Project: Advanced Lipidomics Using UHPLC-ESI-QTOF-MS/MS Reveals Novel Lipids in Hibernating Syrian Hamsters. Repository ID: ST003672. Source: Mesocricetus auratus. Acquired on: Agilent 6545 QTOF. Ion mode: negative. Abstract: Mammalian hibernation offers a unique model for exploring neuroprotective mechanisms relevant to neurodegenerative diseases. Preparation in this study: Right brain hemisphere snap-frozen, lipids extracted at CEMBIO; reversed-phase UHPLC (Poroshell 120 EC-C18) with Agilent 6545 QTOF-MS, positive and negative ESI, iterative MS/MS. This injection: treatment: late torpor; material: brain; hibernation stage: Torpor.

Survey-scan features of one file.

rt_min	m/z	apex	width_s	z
0.72	240.018	1.1e4	2	-
0.72	115.040	1.0e4	4	-
0.72	144.067	9.9e3	2	-
0.72	194.012	9.6e3	2	-
0.72	123.968	9.5e3	2	-
0.72	322.114	8.9e3	2	1
0.72	231.087	8.5e3	3	-
0.72	173.082	8.4e3	2	-
0.72	129.055	8.3e3	4	-
0.72	143.081	8.2e3	2	-
0.73	132.030	2.6e4	2	-
0.73	218.103	1.7e4	2	1
0.73	133.014	1.5e4	3	-
0.73	147.066	1.4e4	3	-
0.73	203.092	1.2e4	2	-
0.73	165.040	1.1e4	2	-
0.73	113.024	9.4e3	7	-
0.73	129.019	9.3e3	2	-
0.73	185.081	8.8e3	2	-
0.73	1010.025	8.6e3	3	1
0.73	118.904	4.6e4	2	-
0.73	116.907	4.6e4	2	-
0.73	120.901	1.3e4	1	-
0.74	118.992	1.7e5	3	1
0.74	112.986	2.8e4	4	-
0.74	955.971	2.3e4	4	1
0.74	172.025	1.2e4	6	1
0.75	162.982	8.0e4	3	1
0.75	179.056	7.7e4	3	1
0.75	124.007	5.7e4	3	1
0.75	430.071	1.4e4	2	1
0.75	267.074	1.2e4	3	1
0.75	1083.983	1.0e4	3	1
0.75	269.088	8.9e3	2	-
0.76	141.017	8.6e4	3	1
0.76	145.062	7.4e4	5	1
0.76	112.051	1.2e4	3	-
0.76	130.061	1.2e4	2	-
0.76	1081.898	1.1e4	3	1
0.76	134.047	8.2e3	3	-
0.76	356.114	8.2e3	2	-
0.77	114.056	1.5e4	3	-
0.77	156.991	1.5e4	4	-
0.77	127.051	8.8e3	8	-
0.78	111.020	3.9e4	3	1
0.78	145.087	3.1e4	4	1
0.78	104.035	1.9e4	7	-
0.78	116.072	9.0e3	3	-
0.78	189.113	5.3e4	4	1
0.78	118.051	2.5e4	5	-
0.78	151.026	1.8e4	8	-
0.78	200.129	8.3e3	5	-
0.80	171.102	2.8e4	4	1
0.80	169.087	2.8e4	4	1
0.80	130.087	2.8e4	4	1
0.80	125.097	2.6e4	4	1
0.80	164.071	1.2e4	3	-
0.81	195.102	2.1e4	3	1
0.81	228.124	1.2e4	3	1
0.81	159.102	9.1e3	4	-
0.81	127.113	8.2e3	5	-
0.81	151.113	8.2e3	3	-
0.82	381.191	3.7e4	3	1
0.82	365.197	2.9e4	4	1
0.82	383.207	1.2e4	4	1
0.83	363.181	1.1e4	4	1
0.83	135.031	3.5e4	7	1
0.83	173.118	2.7e4	3	1
0.83	367.212	1.5e4	6	1
0.83	291.146	1.5e4	3	1
0.83	347.186	9.6e3	7	1
0.84	185.118	2.1e4	3	1
0.84	229.144	1.1e4	3	1
0.85	197.118	1.2e4	5	1
0.87	349.202	2.0e4	5	1
0.87	151.039	1.0e4	3	-
0.88	187.133	3.0e4	2	1
0.88	138.019	1.4e4	3	1
0.88	287.149	1.3e4	3	1
0.88	351.217	3.0e4	4	1
0.88	293.175	1.0e4	3	1
0.88	353.233	1.0e4	8	1
0.88	231.160	9.7e3	3	-
0.88	325.200	8.4e3	11	1
0.89	307.191	2.2e4	3	1
0.89	225.113	1.6e4	3	1
0.89	183.102	1.2e4	3	1
0.89	100.933	1.2e4	12	-
0.89	243.124	8.4e3	3	1
0.90	211.134	4.0e4	3	1
0.90	207.102	1.7e4	3	1
0.90	167.143	1.3e4	3	1
0.90	153.092	8.9e3	2	-
0.91	281.175	8.3e3	5	1
0.92	329.233	3.6e4	8	1
0.92	345.228	1.8e4	3	1
0.93	143.107	1.3e4	2	-
0.93	237.149	1.1e4	3	1
0.94	295.191	9.3e3	6	1
0.97	179.071	2.1e4	3	1
0.98	333.207	1.3e4	7	-
0.98	309.207	2.0e5	3	1
0.98	311.222	9.5e4	6	1
0.98	313.238	9.2e4	7	1
0.98	327.217	1.5e4	11	1
0.98	335.222	1.2e4	8	1
0.98	265.156	1.1e4	2	-
0.98	299.222	8.7e3	8	1
0.98	339.253	8.3e3	3	1
0.99	157.123	5.4e4	2	1
0.99	269.212	3.8e4	7	1
0.99	291.197	8.5e3	4	1
1.01	133.014	1.1e4	27	1
1.04	115.004	8.3e3	22	-
1.05	267.196	2.5e4	12	1
1.06	473.218	2.3e4	3	1
1.13	283.228	3.8e4	4	1
1.13	445.296	1.6e4	4	1
1.14	281.212	2.0e4	9	1
1.15	293.212	3.1e4	7	1
1.20	494.289	8.6e3	4	1
1.24	297.244	4.1e5	4	1
1.35	313.238	1.0e5	8	1
1.36	297.244	5.7e5	3	1
1.36	295.228	3.7e5	5	1
1.40	267.196	1.1e4	3	1
1.48	199.170	4.8e4	3	1
1.53	445.296	6.1e4	3	1
1.53	257.211	8.4e3	4	1
1.56	269.212	2.7e4	3	1
1.60	429.300	9.0e3	3	1
1.62	537.283	1.0e4	4	1
1.63	122.969	3.9e4	117	-
1.68	445.296	1.3e4	4	1
1.69	283.227	1.2e4	7	1
1.71	297.243	9.0e4	4	1
1.71	269.212	2.1e4	3	1
1.72	325.274	1.9e4	5	1
1.76	323.259	1.7e4	11	1
1.77	213.185	1.5e4	3	1
1.78	431.315	2.2e4	4	1
1.83	449.327	2.0e4	4	1
1.84	608.356	9.6e3	4	1
1.85	271.228	2.7e4	9	1
1.88	295.227	4.2e4	6	1
1.95	552.294	9.9e3	4	1
1.99	100.967	3.6e4	188	-
2.05	297.243	5.0e4	9	1
2.07	713.351	8.7e3	4	1
2.09	449.326	1.2e4	4	1
2.16	227.201	1.8e5	4	1
2.17	624.315	1.3e4	6	1
2.20	520.304	1.2e4	4	1
2.29	297.243	2.6e4	4	1
2.37	253.217	4.3e5	6	1
2.37	423.251	5.2e4	3	1
2.37	565.314	1.3e4	4	1
2.39	327.233	3.0e4	4	1
2.39	554.346	1.2e4	4	1
2.40	449.267	1.6e4	4	1
2.42	313.238	1.1e4	4	1
2.48	241.217	2.0e4	7	1
2.49	297.243	2.2e4	4	1
2.49	452.277	1.2e4	3	1
2.51	437.267	1.4e4	3	1
2.52	449.267	3.3e4	4	1
2.57	303.232	1.1e5	3	1
2.57	580.361	8.3e3	4	1
2.58	554.346	5.8e4	4	1
2.58	636.349	9.1e3	4	1
2.60	241.217	1.8e5	3	1
2.63	443.301	1.4e4	4	1
2.66	361.259	4.0e4	3	1
2.66	227.201	1.3e4	4	1
2.67	279.232	1.1e5	4	1
2.67	463.283	1.1e4	4	1
2.67	478.293	6.8e4	4	1
2.67	299.259	3.2e4	6	1
2.68	452.277	2.8e4	4	1
2.68	447.311	2.7e4	4	1
2.76	580.360	1.9e4	4	1
2.78	594.341	2.7e4	4	1
2.78	580.325	2.5e4	4	1
2.78	469.316	1.0e4	4	1
2.79	370.296	1.1e4	3	1
2.83	267.233	3.9e5	6	1
2.84	599.320	1.4e4	4	1
2.85	478.293	3.0e4	4	1
2.88	524.299	1.4e4	4	1
2.99	305.248	1.0e4	4	1
3.04	368.316	9.1e3	4	1
3.07	255.235	5.3e6	5	1
3.07	337.235	4.4e4	4	1
3.07	511.473	2.7e4	3	1
3.07	419.239	1.1e4	4	1
3.16	371.280	8.2e3	4	-
3.17	358.295	3.1e4	3	1
3.19	451.283	5.0e4	3	1
3.22	545.369	8.2e3	4	1
3.26	341.269	1.4e4	3	1
3.26	379.231	1.2e4	6	1
3.27	281.251	5.9e6	6	1
3.27	363.251	4.9e4	5	1
3.27	563.504	3.2e4	4	1
3.27	445.254	1.3e4	5	1
3.27	585.486	9.6e3	4	1
3.27	471.333	8.2e3	4	1
3.31	331.263	1.5e4	3	1
3.32	431.316	2.5e4	3	1
3.35	384.311	6.5e4	4	1
3.36	457.316	9.4e3	4	1
3.39	389.291	5.8e5	3	1
3.39	365.246	8.9e3	3	1
3.40	349.275	1.4e4	4	1
3.42	269.248	6.3e4	4	1
3.44	582.377	2.2e4	4	1
3.47	471.332	8.3e4	3	1
3.47	506.324	4.3e4	4	1
3.47	517.335	1.1e4	4	1
3.52	423.270	8.1e3	5	1
3.53	389.292	2.5e6	4	1
3.53	269.248	2.1e5	4	1
3.53	255.232	2.0e5	36	-
3.53	480.309	9.4e4	3	1
3.53	349.275	5.5e4	4	1
3.53	365.246	2.4e4	4	1
3.53	375.272	1.5e4	4	1
3.53	599.525	1.2e4	3	1
3.53	277.184	1.2e4	5	1
3.53	397.274	1.1e4	4	-
3.53	291.199	1.1e4	5	1
3.53	562.312	1.0e4	4	1
3.53	305.215	8.6e3	5	1
3.56	415.306	1.4e4	4	1
3.56	398.265	8.5e3	209	-
3.60	307.263	5.1e4	4	1
3.63	491.337	1.3e4	4	1
3.63	506.324	1.2e4	4	1
3.68	415.306	6.4e4	4	1
3.68	295.264	5.1e4	5	1
3.71	242.176	1.9e4	4	1
3.73	940.000	2.2e4	45	-
3.81	403.306	2.3e4	4	1
3.82	475.342	1.4e4	3	1
3.87	464.314	1.1e4	4	-
3.91	242.176	2.2e4	4	1
3.91	157.123	9.2e3	3	1
3.93	403.306	9.1e4	3	1
3.95	627.556	1.0e4	3	1
3.97	283.266	5.7e6	5	1
3.97	365.267	5.5e4	4	1
3.97	567.535	2.4e4	3	1
3.97	447.270	1.7e4	4	1
3.97	381.247	1.2e4	5	1
3.97	589.517	9.9e3	3	1
3.98	495.368	1.3e4	5	1
3.98	691.553	9.6e3	6	1
3.98	717.603	9.2e3	3	1
3.99	493.353	1.9e4	5	1
3.99	433.331	1.4e4	5	1
4.00	587.379	8.7e3	4	1
4.01	387.323	1.5e4	4	1
4.01	386.327	1.2e4	4	-
4.06	413.305	1.6e4	4	1
4.09	309.280	1.4e6	3	1
4.09	391.282	9.0e3	3	1
4.16	399.311	3.1e4	4	1
4.19	417.323	2.0e6	3	1
4.19	393.277	4.5e4	4	1
4.19	377.306	2.7e4	4	1
4.19	641.572	1.8e4	4	1
4.19	613.540	9.7e3	4	1
4.25	475.342	8.1e4	3	1
4.25	493.353	2.9e4	5	1
4.26	477.356	1.1e4	3	-
4.27	443.337	1.4e4	3	1
4.29	377.307	4.8e4	6	1
4.31	441.264	1.7e4	4	1
4.31	641.572	1.4e4	7	1
4.31	613.540	1.1e4	6	1
4.31	424.310	8.7e3	4	-
4.31	417.325	5.2e6	5	1
4.31	393.278	1.2e5	4	1
4.31	122.969	4.0e4	6	-
4.31	403.304	3.4e4	4	1
4.31	425.306	2.5e4	4	1
4.31	325.184	2.1e4	6	1
4.31	291.199	1.9e4	11	1
4.31	311.168	1.8e4	7	1
4.31	335.295	1.8e4	5	1
4.31	723.596	1.7e4	3	1
4.31	141.016	1.6e4	295	-
4.31	339.199	1.6e4	6	1
4.31	305.215	1.5e4	11	-
4.31	423.310	1.3e4	4	-
4.32	419.263	8.4e3	6	1
4.33	451.302	9.6e3	6	1
4.34	431.316	1.6e4	4	1
4.35	277.184	2.2e4	11	-
4.38	401.337	8.5e3	3	1
4.39	297.279	6.5e4	3	1
4.39	495.368	1.2e4	4	1
4.40	443.337	4.0e4	3	1
4.41	465.307	1.8e4	99	1
4.42	409.277	1.0e4	72	-
4.43	467.303	3.6e4	60	1
4.43	511.340	3.4e4	3	1
4.43	100.933	2.4e4	189	-
4.43	510.341	1.4e4	3	-
4.44	459.326	1.4e4	34	1
4.47	323.295	1.5e4	4	1
4.49	310.274	1.1e4	3	-
4.57	477.358	1.6e4	4	1
4.61	112.985	9.0e3	167	-
4.67	431.337	2.8e4	3	1
4.78	401.326	1.4e4	3	1
4.78	703.490	9.5e3	4	1
4.79	311.295	1.8e5	3	1
4.86	337.311	2.4e5	3	1
4.92	445.353	4.7e4	3	1
4.93	834.585	2.1e4	5	1
5.01	1063.027	1.8e4	5	2
5.02	1074.017	1.1e4	5	2
5.02	654.530	1.0e4	7	1
5.03	638.536	1.2e4	7	1
5.04	363.326	1.4e4	4	1
5.07	421.308	9.5e3	4	1
5.07	405.338	8.2e3	4	1
5.08	445.354	4.0e5	4	1
5.14	471.368	1.5e4	4	1
5.17	850.581	2.7e4	4	1
5.17	834.585	2.4e4	6	1
5.26	325.310	2.3e4	4	1
5.31	351.326	3.8e4	4	1
5.41	928.470	9.0e3	5	2
5.50	917.479	2.4e4	10	2
5.56	778.514	1.2e4	4	1
5.74	804.529	1.3e4	5	1
5.80	339.326	5.4e4	5	1
5.85	365.342	4.4e4	5	1
6.00	857.518	1.7e4	5	1
6.11	473.384	3.2e4	5	1
6.15	1544.868	1.7e4	5	1
6.34	822.541	8.8e4	5	1
6.44	353.342	1.6e4	7	1
6.45	733.481	2.1e4	5	1
6.55	659.465	3.0e4	7	1
6.58	806.546	2.6e5	5	1
6.69	709.481	2.7e4	5	1
6.86	685.480	1.2e4	7	1
6.92	835.534	1.8e4	8	1
7.03	808.561	3.4e4	6	1
7.03	940.000	2.4e4	168	-
7.09	568.494	1.3e4	7	1
7.15	761.581	2.6e4	9	1
7.16	367.357	2.9e4	7	1
7.23	885.551	2.2e5	5	1
7.24	747.518	1.2e5	5	1
7.24	596.471	2.5e4	5	1
7.24	152.992	1.5e4	6	-
7.24	465.307	1.4e4	11	1
7.24	480.325	1.3e4	10	-
7.24	151.995	8.5e3	5	-
7.25	118.924	3.1e4	8	-
7.25	277.184	1.5e4	9	1
7.25	311.168	1.4e4	8	1
7.25	291.199	1.4e4	9	1
7.25	820.560	1.1e4	4	1
7.25	339.199	1.0e4	9	1
7.25	122.969	7.8e4	7	-
7.25	764.544	1.2e4	6	1
7.25	305.215	1.1e4	9	1
7.25	453.352	9.2e3	5	1
7.26	325.184	1.5e4	9	1
7.28	834.529	8.4e4	9	1
7.28	479.323	4.3e4	10	-
7.28	938.513	1.4e4	8	1
7.30	856.510	2.2e4	12	1
7.30	579.393	9.4e3	12	1
7.32	760.512	2.3e4	16	1
7.39	594.510	7.9e4	6	1
7.49	787.596	9.1e3	7	1
7.51	790.560	4.6e4	9	1
7.52	872.562	1.1e4	10	1
7.57	784.549	8.9e3	8	1
7.60	786.528	1.4e4	17	1
7.61	762.507	4.7e4	7	1
7.61	844.510	8.3e3	7	1
7.69	850.571	5.1e4	6	1
7.72	840.575	1.0e4	8	1
7.74	661.480	2.1e4	7	1
7.76	876.587	3.0e4	7	1
7.87	761.512	2.8e4	7	1
7.94	687.498	5.6e5	7	1
7.94	816.574	1.2e4	10	1
7.95	738.507	2.0e4	7	1
7.95	769.499	1.7e4	8	1
7.97	795.528	1.1e4	7	1
8.03	834.576	5.2e4	7	1
8.04	876.587	9.0e3	7	1
